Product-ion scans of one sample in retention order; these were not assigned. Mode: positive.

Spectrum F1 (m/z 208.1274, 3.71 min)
81.0263;33
100.0750;36
107.0429;42
107.0799;27
110.0984;31
116.0407;29
119.0432;39
126.9939;28
135.0410;263
136.0467;39
146.0279;32
148.0724;30
167.9696;35
178.1179;33
183.9870;31
185.0835;28
186.0694;44
189.0891;32
189.1144;40
192.0973;29
197.0447;37
208.1272;999

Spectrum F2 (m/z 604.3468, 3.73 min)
89.0602;668
99.0760;331
111.0685;380
131.0633;320
132.0667;358
133.0826;841
134.0885;521
155.0971;478
158.0625;315
177.1063;630
178.1285;315
199.1188;999
265.1592;820
281.0652;315
299.1587;423
335.0810;348
364.9687;472
503.3333;337
515.7871;326
530.3143;402
602.3551;348
604.3554;391

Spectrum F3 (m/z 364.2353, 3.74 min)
119.0446;261
157.0990;172
159.1140;252
160.0935;166
167.1066;203
181.0243;221
207.0908;172
232.0754;166
261.1870;191
284.2001;166
303.1547;215
305.0685;188
305.2422;203
306.1529;224
317.1080;243
317.1629;172
327.0464;172
328.2187;261
329.2036;184
346.2267;750
347.2289;249
364.2390;999

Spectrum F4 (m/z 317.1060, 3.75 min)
98.9710;661
107.0427;661
169.9819;860
194.9348;768
195.0638;876
198.0337;860
224.0918;999
225.1168;815
228.0586;860
239.1399;645
255.0324;830
259.1158;815
273.2177;753
276.1172;707
279.0653;661
296.8667;953
298.1493;768
299.1147;753
301.1813;707
304.1351;676
306.2016;922
315.2556;799

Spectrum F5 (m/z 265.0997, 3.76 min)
100.0758;495
119.0451;528
120.0605;585
145.0592;495
148.0336;406
163.1087;544
166.1201;439
173.0538;837
174.0576;569
180.0654;414
182.0236;495
190.0582;999
191.0817;447
194.1135;601
205.0818;877
217.0909;414
223.0828;495
223.1020;577
224.0919;536
243.0978;577
249.1424;495
256.0718;414

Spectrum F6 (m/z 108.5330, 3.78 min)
86.0022;313
95.0063;281
97.5266;221
98.5096;999
104.0384;205
105.5098;193
108.5332;185

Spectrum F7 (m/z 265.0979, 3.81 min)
99.0344;297
109.0931;333
137.0526;268
148.0191;274
166.0419;387
167.1042;285
172.7930;476
174.0550;262
190.0574;327
190.0800;291
191.1313;375
194.1086;280
196.0468;285
204.1662;529
205.0769;999
207.0970;363
217.0724;333
236.0571;387
237.0815;250
242.0172;250
247.0443;280
249.1354;535

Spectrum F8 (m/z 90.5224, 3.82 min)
79.0139;999
87.9900;318
88.0208;826
88.0982;318

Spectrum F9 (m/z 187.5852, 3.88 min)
125.0517;48
136.9079;64
146.1019;91
147.9645;56
158.0677;190
162.0613;77
164.1056;46
165.1024;47
167.0730;94
171.0662;55
172.0824;62
176.0767;982
176.1249;51
176.2106;52
177.0758;68
180.0782;53
182.1225;47
185.0824;999
186.0823;118

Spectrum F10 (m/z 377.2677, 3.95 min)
112.8436;147
119.0442;467
142.1552;322
143.1658;147
190.1140;188
195.0620;191
204.0970;161
208.0957;172
209.1122;150
215.1116;147
258.0250;169
277.1811;314
286.1266;172
287.0980;153
295.0771;197
296.1541;339
299.1621;158
325.1894;161
338.1036;177
338.1340;161
361.1428;221
377.2681;999

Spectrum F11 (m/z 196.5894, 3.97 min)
96.0785;294
97.9859;127
112.0106;185
137.0471;221
142.1679;59
155.0020;167
158.0665;226
167.0730;321
174.9653;253
176.0757;321
178.9306;212
179.0892;63
183.0943;217
184.0613;289
185.0813;999
186.0464;36

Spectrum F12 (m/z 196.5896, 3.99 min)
105.0685;326
107.0813;319
125.9579;326
133.0984;298
136.0702;354
148.9825;439
154.9971;333
158.0666;319
171.0663;489
176.0773;999
177.0359;113
178.0797;156
179.0972;319
184.0641;220
185.0835;708
187.0540;312
193.0011;326
195.0698;446

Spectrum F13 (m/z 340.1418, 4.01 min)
134.0358;52
164.9206;62
165.0624;113
165.0943;75
177.0621;71
192.0466;104
193.0548;65
220.0428;86
221.0522;267
222.0529;73
225.0738;52
249.0444;220
267.0528;197
268.0605;71
278.1836;113
285.0650;316
286.0676;148
293.1285;136
294.1387;66
303.0761;162
322.1284;71
340.1433;999

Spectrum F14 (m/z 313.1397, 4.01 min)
149.0504;149
154.0554;90
156.0309;81
161.0903;75
187.9488;82
203.0525;77
203.1128;417
204.1182;127
210.1565;82
217.0339;77
226.9807;75
230.0854;76
231.1431;191
232.1413;102
239.0801;75
244.0851;268
258.1040;79
262.0956;270
273.0971;139
289.0584;87
297.1411;96
313.1429;999

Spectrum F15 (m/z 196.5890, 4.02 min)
125.0380;536
133.0904;448
135.0759;496
136.0667;344
144.0254;312
147.0498;408
151.0376;464
154.9955;288
155.0268;360
162.8311;184
163.9289;248
168.0760;471
172.9410;431
173.0586;360
175.0757;384
176.0779;543
178.9189;392
184.0689;655
185.0795;999
186.0356;464
187.0920;344
192.9844;248

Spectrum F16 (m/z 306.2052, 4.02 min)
114.0843;106
161.0827;106
162.0842;214
176.0610;210
190.1165;104
198.0746;142
204.0936;999
216.0831;104
220.0671;115
222.1054;191
225.0738;112
232.1074;127
239.0986;106
249.1503;828
249.8286;110
250.1492;98
255.0564;98
275.1057;115
277.1770;229
284.1215;135
291.1602;941
291.2432;127

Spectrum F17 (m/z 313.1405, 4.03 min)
100.0730;18
117.9928;18
134.0999;15
169.8614;17
174.8912;16
203.1101;183
204.1111;55
204.9574;15
207.1263;17
211.1342;16
231.1392;211
232.1474;40
244.0830;243
245.0843;39
262.0935;188
263.0974;21
264.1109;16
269.0710;19
273.0864;33
274.0856;17
289.0649;24
313.1398;999

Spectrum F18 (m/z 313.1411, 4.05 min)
98.0686;15
195.8480;16
203.1111;119
204.1136;39
210.0556;16
221.1146;14
231.1408;222
231.1812;23
232.1432;17
238.1640;17
244.0842;209
245.0894;40
246.1061;16
255.1421;13
262.0961;109
263.0956;54
273.0617;14
289.0577;19
290.8989;19
291.1075;13
300.9554;15
313.1417;999

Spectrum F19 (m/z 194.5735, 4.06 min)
99.1109;410
126.9594;418
133.0318;751
133.0822;538
134.9396;333
136.0678;384
137.0471;341
138.0567;333
151.0449;495
153.0552;529
162.0380;367
162.0653;999
170.9711;324
171.9462;324
175.0784;598
175.1494;521
175.9608;333
178.0689;512
183.0691;743
183.0805;487
183.0897;692
192.0839;956

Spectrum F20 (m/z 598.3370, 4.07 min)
81.0293;128
124.0772;138
133.0775;149
195.0975;111
204.0962;255
218.1083;442
219.1148;186
231.1391;253
249.1470;622
250.1523;176
291.1590;999
292.1627;136
292.1960;132
300.1833;111
307.1445;166
307.1817;132
309.1606;126
314.1868;113
331.2213;122
524.6396;119
528.0057;124
529.1119;132

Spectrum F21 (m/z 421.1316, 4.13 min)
93.0662;89
99.0357;74
114.0864;74
133.0203;84
157.0757;93
167.0594;83
185.0471;77
212.0688;89
224.1203;84
231.1210;75
239.1223;84
253.0820;94
309.1256;87
320.2311;74
321.1212;78
343.1809;102
352.2451;74
359.2271;75
363.1681;100
365.0460;97
404.3236;87
421.1294;999

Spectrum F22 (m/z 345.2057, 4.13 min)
95.0425;182
100.0718;216
102.0860;119
125.0913;105
161.0878;102
173.0403;102
189.1077;467
190.1364;107
191.1212;109
218.0455;113
237.0463;102
243.0872;113
272.1169;361
273.1312;132
274.1469;109
291.1855;186
304.6918;128
307.1155;105
309.1921;102
328.1349;115
343.1846;107
345.2052;999

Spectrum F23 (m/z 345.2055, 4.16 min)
86.9779;175
100.0721;191
133.0959;225
143.0392;234
167.0799;203
168.1326;205
171.0395;228
189.1094;340
191.1235;175
196.1286;175
199.0295;211
214.1700;189
243.0806;250
246.0654;175
272.1167;355
272.1916;191
281.9438;180
287.9781;183
289.0181;189
330.0137;197
330.1409;214
345.2044;999

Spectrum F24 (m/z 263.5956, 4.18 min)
90.9721;137
119.0413;241
120.0466;126
143.9942;115
145.0914;121
168.0037;131
190.1163;287
192.0491;163
192.1318;134
198.9456;134
205.0744;187
219.1637;262
234.0888;166
234.1228;153
242.0587;158
243.0849;999
244.0798;335
247.1067;126
251.0792;268
252.0742;179
255.0879;131
262.0685;115

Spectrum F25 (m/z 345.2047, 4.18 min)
85.0639;384
95.0813;266
118.0315;227
135.0319;227
171.0383;257
173.1056;266
175.1072;301
187.0973;240
189.1049;414
191.1187;388
211.0652;262
250.9011;331
263.1332;236
267.0842;305
269.1073;253
272.1187;393
287.1199;257
306.1057;284
307.1049;231
309.1849;305
316.0642;244
345.2036;999

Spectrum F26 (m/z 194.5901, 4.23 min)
89.0443;147
91.0497;180
101.9332;69
109.0693;103
109.9536;114
126.0513;158
135.0016;150
136.0703;114
149.1301;158
152.9589;136
153.9391;100
159.1428;147
165.0721;150
166.9819;130
172.0553;147
172.9484;153
174.0771;172
178.0738;194
183.0816;166
191.9799;130
192.0625;172
192.0877;999

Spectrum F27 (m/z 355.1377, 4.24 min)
107.0811;99
108.9199;99
116.0489;433
119.0446;396
120.0520;165
149.0015;112
165.0199;122
190.0785;114
191.1257;301
195.0971;99
204.0079;102
205.0714;114
226.1125;112
235.9269;97
251.1496;95
260.1005;122
275.1843;100
293.1628;132
313.1829;211
327.0943;108
353.2125;116
355.1390;999

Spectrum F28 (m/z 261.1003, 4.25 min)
91.0481;57
98.9801;80
109.0237;90
119.0449;641
171.0633;95
175.0780;85
185.0846;80
190.0648;102
191.0693;107
202.0872;69
203.0322;62
206.0919;69
217.0481;94
217.1507;87
218.0951;115
219.0091;76
238.0295;105
238.0571;94
243.0431;59
255.0559;128
259.0754;57
261.1015;999

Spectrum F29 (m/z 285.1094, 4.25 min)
105.0662;65
113.0522;66
118.0594;85
123.0626;78
139.1050;60
146.0918;145
151.0349;117
160.9916;122
173.0818;71
174.9518;60
202.1069;88
217.1419;68
235.0634;78
238.0878;80
243.0917;100
257.0952;83
266.1602;97
267.1926;82
267.9178;97
269.1037;82
281.1095;65
285.1099;999

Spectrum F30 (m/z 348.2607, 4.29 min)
95.0811;337
141.1359;291
149.1246;368
155.1001;402
173.1114;999
174.1139;256
189.0989;444
193.1442;344
195.0631;287
195.1310;425
213.1402;666
247.0755;283
251.0875;387
267.0961;295
277.2065;678
278.2067;348
282.1556;264
287.1105;394
293.1919;256
295.2127;547
301.1548;283
333.1621;417

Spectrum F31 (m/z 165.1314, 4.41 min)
82.0619;153
93.0677;132
95.0829;118
96.0772;566
97.0862;167
100.8979;136
100.9858;122
111.1117;350
112.9928;125
124.0808;235
125.0552;129
133.0564;176
138.1224;999
139.1234;146
141.0648;205
141.9767;148
148.0369;146
154.0646;195
156.1346;132
162.0550;132
163.0681;797
165.1311;649

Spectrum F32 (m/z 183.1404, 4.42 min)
95.0829;531
97.9668;383
98.8672;369
101.9491;361
111.1113;369
113.9543;411
117.9727;234
129.0508;425
138.0854;340
138.1249;255
139.1258;361
141.9559;659
143.9878;468
147.1070;248
149.0109;432
156.1329;475
159.9662;978
161.9993;305
165.1343;999
166.1375;319
180.0395;425
183.1382;539

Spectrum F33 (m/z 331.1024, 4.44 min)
105.0621;420
109.0964;630
119.0491;881
149.0695;411
165.1246;487
192.1287;554
208.1233;437
213.1526;730
214.1178;999
221.1445;445
221.1859;445
224.1347;453
231.0691;495
249.1762;907
250.1864;562
258.0844;487
268.2824;596
293.2016;487
295.1268;420
309.0316;663
329.1001;462
331.1018;604

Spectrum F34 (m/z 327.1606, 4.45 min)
91.0504;85
107.0871;69
119.0440;999
120.0472;92
145.0958;74
154.0870;62
190.1151;451
191.1215;143
192.1429;70
214.1107;370
214.1607;91
215.1163;66
232.1206;67
241.0569;65
261.1786;63
263.2001;549
264.2017;77
270.0891;68
291.1796;82
311.2068;80
325.1443;78
327.1606;496

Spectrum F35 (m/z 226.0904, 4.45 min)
98.9642;24
100.0709;27
105.0339;35
115.0916;26
119.0419;24
135.1124;24
138.9618;24
144.0034;30
153.0035;344
154.0092;55
154.0870;35
154.9996;63
158.0210;24
163.0666;23
171.0240;32
171.0526;26
180.0156;29
187.1125;24
202.0925;37
203.0951;26
224.0570;26
226.0891;999

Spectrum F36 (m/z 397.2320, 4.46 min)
119.0445;626
125.0931;780
136.0639;615
166.1299;703
179.0779;582
183.0963;999
189.1091;582
192.0624;637
206.1415;703
231.1716;714
238.0800;670
243.0303;615
246.0242;615
253.0752;999
257.1809;659
272.0905;626
279.1492;593
300.0927;593
331.2021;823
353.2110;593
355.0592;790
395.2234;626

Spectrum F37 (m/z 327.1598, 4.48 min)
115.0668;145
119.0443;999
149.0519;162
149.1102;150
167.1844;202
189.0977;145
190.1154;242
209.1132;147
214.1112;677
215.1173;175
236.1031;165
263.0964;177
263.1975;410
264.2089;260
273.1816;172
275.1907;182
282.0926;145
288.0272;155
301.1019;177
305.1032;147
311.1125;155
327.1620;782

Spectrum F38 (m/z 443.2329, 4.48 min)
99.0411;57
120.0514;67
172.0880;116
190.0530;87
192.0417;100
208.1227;125
209.1247;91
214.1120;88
218.1617;63
230.1090;59
250.0647;133
255.0895;68
333.0927;71
370.1473;187
372.1063;88
381.0479;57
425.2207;211
426.2203;102
427.1908;62
427.2401;65
441.1833;95
443.2321;999

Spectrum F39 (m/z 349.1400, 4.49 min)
107.0827;439
119.0435;656
139.1091;256
141.0841;213
191.1265;217
192.1319;543
193.1407;278
213.1093;295
249.0295;213
258.0961;265
260.0898;243
265.0154;217
267.1428;217
272.1705;300
275.0678;300
279.9296;248
290.1094;239
293.0872;304
294.0951;226
329.0965;239
337.1215;300
349.1422;999

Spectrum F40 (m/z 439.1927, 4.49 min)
139.1161;285
151.1100;323
165.0167;309
191.0987;285
192.1302;449
214.1096;999
248.0704;680
249.0867;299
279.0887;323
312.0811;343
331.1976;323
335.0404;304
339.2274;328
340.2205;285
352.1153;372
377.1403;348
400.8389;343
420.2256;348
433.6873;294
437.1618;526
437.2236;294
439.1906;372

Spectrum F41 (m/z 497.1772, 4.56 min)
86.0969;281
98.0639;215
105.0656;322
153.0786;248
172.0883;367
175.1203;219
192.0532;256
214.1102;297
269.0890;215
269.1314;272
309.1721;223
325.1571;260
351.0828;219
365.1609;248
377.1395;421
395.1662;235
401.1048;219
417.6814;244
427.2762;219
437.1599;359
495.1566;227
497.1773;999

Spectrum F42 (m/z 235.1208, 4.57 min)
98.9736;435
143.0000;195
159.0014;205
165.0188;128
172.0699;302
174.1049;446
174.9875;190
192.1282;502
193.0380;302
193.1126;241
203.1074;338
205.0102;205
206.8333;133
210.9596;200
211.0491;190
212.9858;200
219.1684;195
235.1217;999

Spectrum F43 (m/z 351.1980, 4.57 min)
107.0804;113
123.1169;144
133.1040;100
195.1069;121
197.0110;113
227.1646;105
228.0554;102
238.1015;125
264.0769;98
293.1609;117
294.1694;115
300.0671;107
301.0850;121
307.9218;98
329.0836;134
331.2040;100
333.1862;144
335.1851;104
343.1191;105
349.0893;307
349.1861;205
351.1945;999

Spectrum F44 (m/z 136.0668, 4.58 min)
135.0378;268
135.0741;235
135.1417;404
136.0670;999
136.1560;224

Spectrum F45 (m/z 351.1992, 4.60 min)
105.0656;107
151.0926;71
160.1266;75
165.0572;83
186.0829;99
213.0062;109
213.1020;109
223.0216;87
247.0814;78
253.0927;71
277.0823;107
293.1951;77
294.1048;75
299.1932;94
300.6806;90
312.0313;80
320.1183;117
333.1537;88
333.1904;95
349.1447;80
349.1832;106
351.2001;999

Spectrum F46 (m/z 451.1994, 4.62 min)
173.0217;260
204.9643;227
230.0967;338
246.1006;227
256.2562;267
268.1597;282
275.0807;249
319.1422;245
328.2711;442
346.1264;241
350.1305;412
351.1877;345
364.1084;245
374.0848;238
380.1282;423
392.9197;264
419.2154;579
420.2184;327
449.1609;932
449.2278;460
449.2769;342
451.1975;999

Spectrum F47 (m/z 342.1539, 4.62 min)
119.0433;841
133.0212;491
136.0647;456
175.0160;517
177.0392;500
177.1556;561
190.1122;535
191.1231;999
228.1600;552
229.1311;456
239.0930;543
261.1744;482
266.1255;526
270.8981;561
277.1710;614
291.1045;631
298.9345;482
303.1083;464
307.1769;675
324.1497;666
324.1975;526
326.1573;482

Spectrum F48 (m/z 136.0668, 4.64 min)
118.2874;14
119.0779;87
133.5214;206
136.0678;999

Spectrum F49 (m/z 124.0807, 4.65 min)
91.0185;590
91.0318;261
100.0164;290
109.0330;335
124.0809;999

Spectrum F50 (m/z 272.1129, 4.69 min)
109.9735;196
142.8238;139
145.1091;148
154.0069;157
157.1139;166
165.0925;157
182.1922;190
195.0926;175
206.1043;148
210.0735;145
214.1111;471
215.1086;196
226.0865;148
226.2121;213
230.1040;199
231.0792;151
232.1170;142
237.1785;255
253.1679;136
258.0597;136
261.1252;145
272.1136;999

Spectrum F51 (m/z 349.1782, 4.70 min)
99.0782;196
117.0861;176
119.0427;283
120.0458;186
126.0814;193
136.1092;286
139.0639;303
151.1117;273
157.1139;180
190.1160;589
191.1143;203
192.1185;196
203.0078;426
204.0900;176
205.0211;216
206.0758;183
239.0529;210
266.0897;183
294.1098;180
316.8957;176
323.2088;176
349.1806;999

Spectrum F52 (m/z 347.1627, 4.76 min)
91.0486;137
100.0710;278
113.0547;153
119.0440;705
120.0480;83
135.1046;51
157.1129;71
175.0115;178
190.1135;68
213.0661;127
218.0141;74
218.0565;71
246.0477;111
247.0521;49
258.0856;49
263.1932;58
274.0756;107
293.0707;56
294.0995;67
312.1326;50
345.1156;54
347.1626;999

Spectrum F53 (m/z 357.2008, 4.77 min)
95.0475;364
105.0328;339
109.0976;413
133.0557;401
157.0667;395
191.1227;500
234.1024;395
235.1104;518
242.1246;426
249.0913;339
257.1793;382
258.0935;395
290.8436;339
314.1591;376
321.2535;493
327.1097;339
328.6505;419
330.1841;370
332.1813;555
338.0919;351
338.1614;432
357.2005;999

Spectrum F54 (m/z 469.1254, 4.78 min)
106.0559;65
181.0373;69
195.1703;70
209.1121;66
225.0832;65
229.1098;65
232.2138;82
243.0873;75
247.1260;134
257.0705;63
290.1214;78
292.8130;77
309.1736;126
326.2037;79
385.1473;64
385.1786;73
397.2505;64
400.0967;63
445.2211;70
451.1979;69
467.1003;64
469.1264;999

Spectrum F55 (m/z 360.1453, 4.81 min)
95.0414;153
105.0664;335
107.0676;161
119.0418;345
145.0945;151
155.0980;194
181.0077;161
184.0428;156
185.1098;194
191.1170;212
193.0593;161
198.1365;158
239.0464;156
245.0630;600
247.0709;186
250.0785;268
277.1075;161
294.1766;202
295.1771;169
298.1198;158
320.1809;181
360.1452;999

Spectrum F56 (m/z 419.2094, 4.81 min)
160.0730;429
174.0832;375
183.0920;389
191.1290;389
217.0751;375
227.1187;637
228.1240;369
247.0667;831
249.0781;637
274.0086;402
276.0825;409
293.1870;422
318.1280;483
341.9918;402
347.1473;469
356.1170;496
359.2001;389
376.1249;369
391.2304;436
397.1985;463
417.1997;738
419.2120;999

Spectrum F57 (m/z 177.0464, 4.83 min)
104.0386;157
107.0451;181
117.0624;107
121.0232;148
136.0660;148
137.0804;216
148.1084;119
149.0148;999
150.0179;308
150.0869;77
151.0163;92
151.0554;80
153.9254;107
154.0654;187
157.0565;187
160.0027;181
163.0662;282
164.0721;193
165.0490;169
175.0316;196
177.0462;406

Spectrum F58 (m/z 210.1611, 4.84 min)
84.0793;362
100.0942;999
100.1066;226
110.0860;290
150.1015;113
151.1434;370
164.0645;701
165.1267;435
176.0933;451
180.0809;338
184.1078;427
187.0517;435
187.1143;354
198.0863;556
203.0501;193

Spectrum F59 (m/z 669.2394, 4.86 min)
95.0471;137
119.0755;94
169.0920;161
173.1223;97
183.1035;98
192.1252;104
227.1329;103
261.1887;106
287.1492;133
314.1543;98
375.6811;101
414.7302;97
429.1706;136
433.1865;130
489.1841;193
549.2058;312
574.1127;110
609.2215;227
610.2298;195
610.4108;120
615.2686;93
669.2358;999

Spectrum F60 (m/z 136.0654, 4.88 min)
108.3133;244
117.0338;377
117.4450;229
136.0641;999

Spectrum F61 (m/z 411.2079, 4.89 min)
91.0494;21
119.0433;701
120.0458;34
190.1133;190
191.1191;44
192.1264;16
204.0922;139
205.0961;28
263.1982;40
411.2083;999

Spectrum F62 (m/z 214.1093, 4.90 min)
84.9546;75
104.0303;65
105.0487;80
123.0346;59
125.9787;180
128.9818;75
131.9224;121
151.1602;114
152.0292;85
155.0048;93
161.9978;54
170.1472;98
176.9725;65
178.0824;118
183.0648;65
185.0095;70
190.9818;65
200.9812;80
201.0348;110
201.9718;106
202.1102;88
214.1090;999

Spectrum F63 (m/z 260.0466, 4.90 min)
86.9582;52
125.0078;58
153.0021;368
154.0074;54
155.0070;80
157.0985;57
158.9698;106
159.9672;55
160.9637;84
171.1055;69
186.9630;456
187.9667;119
188.9600;251
193.1364;67
200.1197;60
228.0842;54
230.0280;62
235.9577;55
243.1425;54
245.0528;62
258.2648;58
260.0483;999

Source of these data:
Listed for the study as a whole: Homo sapiens, environmental samples
Mass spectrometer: maXis
Preparation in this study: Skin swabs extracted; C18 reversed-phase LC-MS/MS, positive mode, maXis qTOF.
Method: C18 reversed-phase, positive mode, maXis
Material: DEET insect repellent
Dataset: Skin of the Hadza - C18-LC-MS/MS Positive Polarity
Keywords: food, honey, plants, environment
